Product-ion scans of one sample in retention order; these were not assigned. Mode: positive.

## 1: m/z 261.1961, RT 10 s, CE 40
261.196(66); 204.153(4); 204.101(9); 203.117(4); 201.139(23); 188.106(5); 186.115(100); 185.107(6); 178.134(3); 162.091(18); 161.106(4); 161.084(8); 160.112(4); 160.076(13); 149.116(4); 149.106(5); 148.112(5); 147.091(4); 146.096(4); 146.060(3); 134.097(7); 132.081(4)

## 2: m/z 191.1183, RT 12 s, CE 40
191.118(4); 174.128(12); 159.104(5); 148.112(9); 134.097(100)

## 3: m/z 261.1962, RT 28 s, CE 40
261.197(60); 204.152(4); 204.101(7); 203.118(4); 201.139(23); 200.130(3); 188.107(5); 186.115(100); 185.107(6); 162.091(16); 161.106(4); 161.083(7); 160.112(4); 160.076(12); 149.106(5); 148.112(4); 146.097(3); 146.060(4); 134.096(5); 132.081(4); 84.082(3); 58.066(4)

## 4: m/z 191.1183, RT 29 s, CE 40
191.118(4); 174.128(12); 159.104(4); 148.112(9); 134.097(100)

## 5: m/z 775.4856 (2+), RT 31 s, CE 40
353.217(4); 309.191(4); 283.175(5); 265.164(4); 243.152(5); 229.652(4); 221.138(25); 199.125(17); 177.112(47); 175.097(7); 155.099(8); 134.089(3); 133.086(100); 131.071(9); 124.081(4); 117.091(8); 113.060(6)

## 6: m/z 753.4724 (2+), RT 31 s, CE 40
1136.705(3); 397.243(3); 353.217(5); 309.191(6); 283.175(3); 265.164(5); 243.151(5); 229.651(3); 221.138(24); 199.125(16); 177.112(43); 175.097(7); 155.099(8); 146.094(4); 133.086(100); 131.071(8); 124.081(5); 117.091(9); 113.060(5)

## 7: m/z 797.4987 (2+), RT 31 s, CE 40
397.246(3); 353.217(5); 309.190(6); 283.175(4); 265.164(4); 243.151(6); 229.652(3); 221.138(22); 219.123(4); 199.125(15); 177.112(47); 175.097(9); 155.099(6); 133.086(100); 131.071(10); 124.081(4); 117.091(9); 113.060(6)

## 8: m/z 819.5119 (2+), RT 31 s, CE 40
353.217(4); 309.191(4); 283.175(4); 265.164(5); 243.152(6); 221.138(24); 199.125(17); 177.112(42); 175.096(7); 155.099(6); 146.093(3); 133.086(100); 131.071(9); 124.081(4); 117.092(8); 113.060(5)

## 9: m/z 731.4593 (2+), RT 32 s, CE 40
353.217(5); 309.190(4); 283.175(4); 265.165(4); 243.151(5); 221.138(25); 199.125(16); 177.112(42); 175.097(6); 155.099(10); 133.086(100); 131.071(9); 124.081(5); 117.091(8); 113.060(4); 102.068(8)

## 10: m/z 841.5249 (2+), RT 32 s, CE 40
1268.771(3); 397.242(3); 353.217(5); 327.201(3); 309.191(5); 283.177(4); 265.165(5); 243.151(4); 229.652(4); 221.138(24); 219.123(5); 199.125(17); 177.112(47); 175.096(8); 155.099(8); 134.089(4); 133.086(100); 131.071(8); 124.080(6); 117.091(8)

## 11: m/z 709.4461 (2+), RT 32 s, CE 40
353.217(6); 309.190(4); 283.175(4); 265.164(4); 243.151(5); 221.138(28); 199.125(18); 177.112(42); 175.097(6); 155.099(9); 133.086(100); 131.071(8); 124.081(4); 117.091(8); 113.060(5); 102.068(7)

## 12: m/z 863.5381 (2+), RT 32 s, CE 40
1312.797(4); 397.245(3); 353.217(7); 309.191(4); 283.175(7); 265.165(4); 243.151(6); 221.139(25); 219.122(4); 199.126(14); 177.112(48); 175.096(7); 157.086(3); 155.098(9); 134.089(4); 133.086(100); 131.070(8); 124.081(5)

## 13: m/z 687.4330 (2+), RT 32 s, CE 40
1048.645(3); 353.216(5); 309.191(4); 265.164(4); 243.152(7); 229.652(4); 221.138(25); 219.123(3); 207.639(3); 199.125(18); 177.112(45); 175.096(6); 155.099(7); 133.086(100); 131.071(8); 124.081(6); 117.091(7); 113.060(4); 102.068(7)

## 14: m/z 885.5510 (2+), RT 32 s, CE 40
1711.029(5); 1312.796(6); 821.596(4); 729.819(4); 441.264(4); 353.217(6); 245.140(4); 221.138(30); 219.122(4); 199.126(12); 190.925(4); 177.112(40); 175.097(12); 155.099(6); 150.539(4); 146.093(4); 133.086(100); 131.070(11)

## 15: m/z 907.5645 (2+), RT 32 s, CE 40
1796.964(9); 987.690(9); 938.198(10); 648.396(9); 263.299(8); 221.138(31); 205.307(7); 199.125(18); 177.113(44); 175.096(11); 147.701(8); 133.086(100); 131.071(12)

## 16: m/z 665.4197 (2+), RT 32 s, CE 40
960.591(3); 397.243(3); 353.218(4); 309.192(4); 283.176(4); 243.152(7); 221.138(28); 199.125(20); 177.112(46); 175.097(6); 155.099(8); 134.090(3); 133.086(100); 131.071(8); 124.081(5); 117.092(8); 113.060(4); 105.070(3); 102.068(7)

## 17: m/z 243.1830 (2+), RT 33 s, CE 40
424.304(4); 302.196(27); 215.152(3); 202.107(8); 193.139(14); 186.128(15); 145.049(5); 128.107(5); 123.117(28); 106.951(4); 102.092(100); 88.076(4); 85.065(5); 84.082(11); 81.071(18); 72.082(7); 70.066(8); 68.899(3); 67.055(3); 62.061(12); 58.066(11); 57.071(4)

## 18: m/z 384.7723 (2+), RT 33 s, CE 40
585.373(7); 384.772(83); 334.728(4); 284.186(4); 202.107(16); 184.170(4); 145.050(7); 128.107(5); 123.117(17); 102.092(100); 84.081(18); 81.071(15); 62.061(5); 58.066(5)

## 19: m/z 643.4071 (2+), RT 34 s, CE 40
1023.322(7); 349.361(6); 243.153(7); 221.138(24); 219.123(5); 199.126(15); 177.112(40); 155.099(13); 142.814(6); 133.086(100); 131.070(6); 124.081(10); 115.185(5); 102.092(7); 102.068(14); 99.015(6); 89.060(97)

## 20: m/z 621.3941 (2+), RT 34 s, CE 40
1067.480(8); 727.000(9); 284.196(8); 272.431(7); 221.138(17); 199.125(9); 177.112(33); 133.086(59); 117.092(10); 116.410(7); 109.236(6); 102.068(9); 89.060(100); 87.045(24)

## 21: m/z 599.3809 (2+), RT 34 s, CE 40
385.268(5); 298.201(6); 221.139(4); 216.123(28); 202.108(6); 184.170(4); 177.113(8); 159.065(12); 133.086(14); 128.107(7); 123.117(16); 115.039(5); 102.092(100); 99.045(8); 89.060(19); 87.045(6); 84.082(24)

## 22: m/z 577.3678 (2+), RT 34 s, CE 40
1090.730(32); 332.282(25); 300.791(30); 295.965(24); 280.186(27); 181.572(26); 137.099(25); 133.086(50); 89.060(100)

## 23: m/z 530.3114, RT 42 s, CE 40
116.107(100); 99.081(6); 58.066(100)

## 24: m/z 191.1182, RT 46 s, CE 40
191.118(4); 174.128(12); 159.104(4); 148.112(10); 134.097(100)

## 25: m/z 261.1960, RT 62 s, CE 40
261.197(68); 204.152(4); 204.102(9); 201.139(22); 188.107(5); 186.115(100); 185.107(5); 162.091(19); 161.107(4); 161.083(7); 160.112(3); 160.076(15); 149.116(5); 149.105(5); 148.112(4); 147.092(3); 146.096(3); 146.060(5); 144.081(3); 134.096(6); 132.081(4); 120.081(3)

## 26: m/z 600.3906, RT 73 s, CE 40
116.107(95); 99.081(6); 58.066(100)

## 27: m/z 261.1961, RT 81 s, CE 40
261.197(66); 204.152(4); 204.102(9); 203.117(4); 201.139(23); 188.107(5); 187.122(3); 186.115(100); 185.107(6); 162.091(18); 161.106(5); 161.083(7); 160.112(3); 160.076(15); 149.118(4); 149.105(5); 148.112(5); 146.096(3); 146.060(4); 144.081(4); 134.097(6); 132.081(4)

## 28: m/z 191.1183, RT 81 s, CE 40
191.118(5); 174.128(13); 159.104(5); 148.112(9); 134.097(100)

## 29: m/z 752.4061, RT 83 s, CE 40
116.107(98); 99.081(6); 58.066(100)

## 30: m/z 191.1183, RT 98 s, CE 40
191.118(3); 174.128(12); 159.104(4); 148.112(10); 134.097(100)

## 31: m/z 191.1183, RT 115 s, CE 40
191.118(4); 174.128(14); 159.104(5); 148.112(10); 134.097(100)

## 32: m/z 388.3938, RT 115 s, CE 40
388.393(100); 296.331(24); 91.055(89); 58.066(37)

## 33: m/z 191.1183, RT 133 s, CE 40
191.118(4); 174.128(12); 159.104(4); 148.112(9); 134.097(100)

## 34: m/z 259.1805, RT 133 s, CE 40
204.152(4); 204.101(7); 203.118(3); 201.139(23); 188.107(5); 186.115(100); 185.107(6); 178.134(4); 162.091(17); 161.106(4); 161.083(7); 160.112(4); 160.076(14); 149.116(4); 149.105(6); 148.112(4); 147.091(3); 146.096(4); 146.060(5); 144.081(4); 134.097(8); 132.081(4)

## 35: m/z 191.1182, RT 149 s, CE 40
191.119(4); 174.128(13); 159.104(4); 148.112(9); 134.097(100)

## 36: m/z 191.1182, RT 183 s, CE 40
191.118(4); 174.128(12); 159.104(4); 148.112(9); 134.097(100)

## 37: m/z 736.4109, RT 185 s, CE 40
116.107(95); 99.081(5); 58.066(100)

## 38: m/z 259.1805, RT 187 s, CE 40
204.152(4); 204.101(6); 203.118(4); 201.139(23); 188.107(5); 186.115(100); 185.107(6); 178.134(3); 177.139(3); 162.091(17); 161.107(4); 161.084(6); 160.112(4); 160.076(14); 149.116(4); 149.106(6); 148.112(4); 146.060(4); 134.097(6); 84.082(3)

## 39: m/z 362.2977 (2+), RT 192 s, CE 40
540.425(7); 441.331(4); 362.298(92); 340.321(26); 302.196(13); 283.263(34); 234.178(3); 128.107(5); 123.117(33); 102.092(100); 95.086(5); 84.082(15); 81.071(25); 67.055(4); 62.061(11); 58.066(6); 57.071(4)

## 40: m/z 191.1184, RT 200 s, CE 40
191.118(4); 174.128(12); 159.104(4); 148.112(9); 134.097(100)

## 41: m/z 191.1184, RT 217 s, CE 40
191.118(3); 174.128(12); 159.104(4); 148.112(9); 134.097(100)

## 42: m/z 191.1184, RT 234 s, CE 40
191.118(4); 174.128(13); 159.104(4); 148.112(9); 134.097(100)

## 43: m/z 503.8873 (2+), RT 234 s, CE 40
823.604(10); 585.374(8); 503.887(67); 340.321(25); 284.186(3); 283.263(24); 202.108(16); 145.050(8); 128.107(5); 123.117(20); 103.095(3); 102.092(100); 95.086(4); 84.081(23); 81.071(19)

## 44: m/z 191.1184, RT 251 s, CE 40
191.118(4); 174.128(12); 159.104(4); 148.112(9); 134.097(100)

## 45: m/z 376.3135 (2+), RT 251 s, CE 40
568.459(8); 441.330(5); 376.314(95); 368.353(29); 311.294(35); 302.198(13); 128.107(6); 123.117(32); 119.086(4); 102.092(100); 95.086(4); 91.055(3); 84.081(18); 81.071(24); 69.071(4); 67.055(4); 62.061(11); 58.066(10); 57.071(5)

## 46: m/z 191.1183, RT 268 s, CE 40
191.118(4); 174.128(13); 159.104(5); 148.112(9); 134.097(100)

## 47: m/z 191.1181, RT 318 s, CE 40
191.118(4); 174.128(12); 159.104(4); 148.112(10); 134.097(100)

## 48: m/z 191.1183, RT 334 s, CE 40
191.118(4); 174.128(12); 159.104(5); 148.112(10); 134.097(100)

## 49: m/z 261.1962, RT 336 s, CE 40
261.197(66); 204.101(5); 201.139(21); 188.107(5); 186.115(100); 185.107(5); 178.134(4); 177.138(3); 162.091(18); 161.107(5); 161.084(6); 160.112(4); 160.076(12); 149.116(4); 149.106(7); 148.112(5); 146.096(3); 146.060(4); 144.081(3); 134.097(5); 132.081(4); 120.081(3)

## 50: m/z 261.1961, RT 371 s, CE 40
261.197(65); 204.101(6); 201.139(24); 188.107(6); 186.115(100); 185.107(6); 177.138(3); 162.091(19); 161.107(5); 161.084(6); 160.112(4); 160.076(14); 149.116(4); 149.106(7); 148.112(5); 147.091(4); 146.060(5); 144.081(3); 134.097(6); 132.081(4); 120.081(3); 84.082(4)

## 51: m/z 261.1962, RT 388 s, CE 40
261.197(69); 204.153(4); 204.101(5); 203.118(5); 201.139(23); 201.103(3); 188.107(6); 186.115(100); 185.108(7); 177.139(4); 162.091(20); 161.106(5); 161.084(6); 160.112(4); 160.076(15); 149.116(4); 149.106(7); 148.112(6); 146.061(5); 144.081(4); 134.097(7); 120.081(4)

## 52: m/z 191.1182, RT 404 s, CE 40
191.118(4); 174.128(13); 159.104(5); 148.112(10); 134.097(100)

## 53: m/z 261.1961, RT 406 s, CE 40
261.197(64); 204.153(3); 204.101(5); 203.118(4); 201.139(22); 188.107(5); 186.115(100); 185.107(5); 178.134(4); 162.091(16); 161.107(5); 161.084(5); 160.112(5); 160.076(14); 149.116(4); 149.106(6); 148.112(5); 146.060(5); 144.081(4); 134.097(7); 132.081(4); 120.081(3)

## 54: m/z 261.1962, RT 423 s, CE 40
261.197(68); 204.153(4); 204.101(8); 203.118(4); 201.139(23); 201.102(3); 188.107(6); 186.115(100); 185.108(6); 162.091(21); 161.106(5); 161.084(6); 160.112(4); 160.076(15); 149.116(5); 149.105(6); 148.112(6); 147.092(4); 146.060(5); 134.097(7); 132.081(4); 120.081(3)

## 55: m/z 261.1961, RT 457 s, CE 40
261.197(77); 204.102(6); 203.154(3); 201.139(30); 201.102(3); 188.107(5); 186.115(100); 185.107(6); 177.138(4); 162.092(18); 161.107(4); 161.083(5); 160.112(5); 160.076(14); 149.118(4); 149.106(6); 148.112(5); 147.092(3); 146.097(3); 146.060(4); 134.097(7); 132.081(4)

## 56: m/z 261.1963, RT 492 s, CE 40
261.197(77); 204.153(4); 204.101(6); 203.118(4); 201.139(24); 201.102(4); 188.107(7); 186.115(100); 185.107(6); 162.091(17); 161.107(5); 161.084(7); 160.112(4); 160.076(16); 149.116(4); 149.106(7); 148.112(5); 146.060(4); 144.081(4); 134.097(8); 132.081(5); 84.081(4)

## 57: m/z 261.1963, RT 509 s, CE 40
261.197(70); 204.152(5); 204.102(7); 203.118(4); 201.139(25); 188.107(5); 186.115(100); 185.107(7); 178.134(4); 162.091(19); 161.106(5); 161.084(5); 160.112(4); 160.076(16); 149.116(4); 149.106(7); 148.112(5); 147.091(4); 146.060(4); 134.097(7); 132.081(4); 120.081(4)

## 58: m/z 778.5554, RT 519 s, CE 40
116.107(91); 99.081(6); 58.066(100)

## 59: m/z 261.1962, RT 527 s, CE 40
261.197(69); 204.152(5); 204.102(5); 203.118(5); 201.139(23); 188.106(4); 186.115(100); 185.107(5); 178.135(3); 162.091(15); 161.106(5); 161.084(5); 160.112(4); 160.076(12); 149.106(7); 148.112(5); 147.091(3); 146.096(3); 146.060(3); 134.097(5); 132.081(3); 84.082(4)

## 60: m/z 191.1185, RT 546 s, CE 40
191.118(4); 174.128(12); 159.104(4); 148.112(9); 134.097(100)

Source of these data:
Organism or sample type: Mus musculus
Instrument: Thermo Q Exactive Plus Orbitrap
Method: positive ion mode, reversed phase C18
Treatment: transverse aortic constriction
Genotype: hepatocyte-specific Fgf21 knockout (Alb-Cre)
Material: heart
Time: 8 weeks post-surgery
Sample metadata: sample source: Heart
Data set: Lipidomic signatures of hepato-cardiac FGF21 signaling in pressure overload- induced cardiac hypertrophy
